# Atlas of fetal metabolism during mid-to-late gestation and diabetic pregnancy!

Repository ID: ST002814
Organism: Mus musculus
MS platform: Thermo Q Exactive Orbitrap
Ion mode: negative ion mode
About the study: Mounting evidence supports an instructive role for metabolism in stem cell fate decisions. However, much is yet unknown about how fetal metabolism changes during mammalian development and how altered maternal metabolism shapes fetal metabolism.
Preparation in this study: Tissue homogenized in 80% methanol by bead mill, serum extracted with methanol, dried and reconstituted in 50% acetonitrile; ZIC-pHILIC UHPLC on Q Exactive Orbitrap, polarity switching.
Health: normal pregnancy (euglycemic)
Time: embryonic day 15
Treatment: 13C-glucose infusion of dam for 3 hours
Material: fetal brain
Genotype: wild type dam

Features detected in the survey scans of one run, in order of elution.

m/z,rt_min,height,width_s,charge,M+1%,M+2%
714.5067,1.44,1.1e5,32,1,63,-
896.5976,1.44,1.0e5,38,-,-,-
547.6180,1.44,1.0e5,20,-,-,-
750.5399,1.44,9.7e4,26,-,-,-
367.3573,1.44,7.5e4,17,-,-,-
736.4906,1.44,6.9e4,35,-,-,-
742.5378,1.44,6.4e4,38,-,-,-
890.5550,1.44,6.2e4,26,-,-,-
326.1472,1.44,6.2e4,14,-,-,-
732.4796,1.44,5.8e4,14,-,-,-
368.2619,1.49,2.2e5,23,1,17,-
470.2559,1.49,2.1e5,17,-,-,-
864.5382,1.49,1.8e5,32,1,68,-
283.1343,1.49,1.5e5,29,-,-,-
637.3051,1.49,1.5e5,23,-,-,-
182.9892,1.49,1.2e5,62,-,-,-
90.9520,1.49,1.2e5,23,-,-,-
421.2254,1.49,1.1e5,20,-,-,-
547.4205,1.49,1.1e5,12,-,-,-
547.3254,1.49,1.1e5,17,-,-,-
547.2464,1.49,1.0e5,12,-,-,-
838.5229,1.49,9.1e4,29,-,-,-
91.2429,1.49,8.9e4,26,-,-,-
716.5215,1.49,8.3e4,38,-,-,-
804.5746,1.49,8.1e4,32,-,-,-
681.2949,1.49,8.0e4,12,-,-,-
801.5728,1.49,7.8e4,23,-,-,-
91.2875,1.49,7.7e4,35,-,-,-
546.9367,1.49,7.5e4,26,-,-,-
93.6187,1.49,7.5e4,29,-,-,-
806.5894,1.49,7.5e4,38,-,-,-
688.4905,1.49,7.3e4,29,-,-,-
87.8372,1.49,7.3e4,15,-,-,-
335.1515,1.49,6.7e4,11,-,-,-
555.2715,1.49,6.1e4,20,-,-,-
91.0633,1.49,6.0e4,17,-,-,-
855.5004,1.49,4.9e4,14,-,-,-
734.4745,1.49,4.4e4,12,-,-,-
184.9337,1.49,4.0e4,41,-,-,-
96.5094,1.49,3.7e4,11,-,-,-
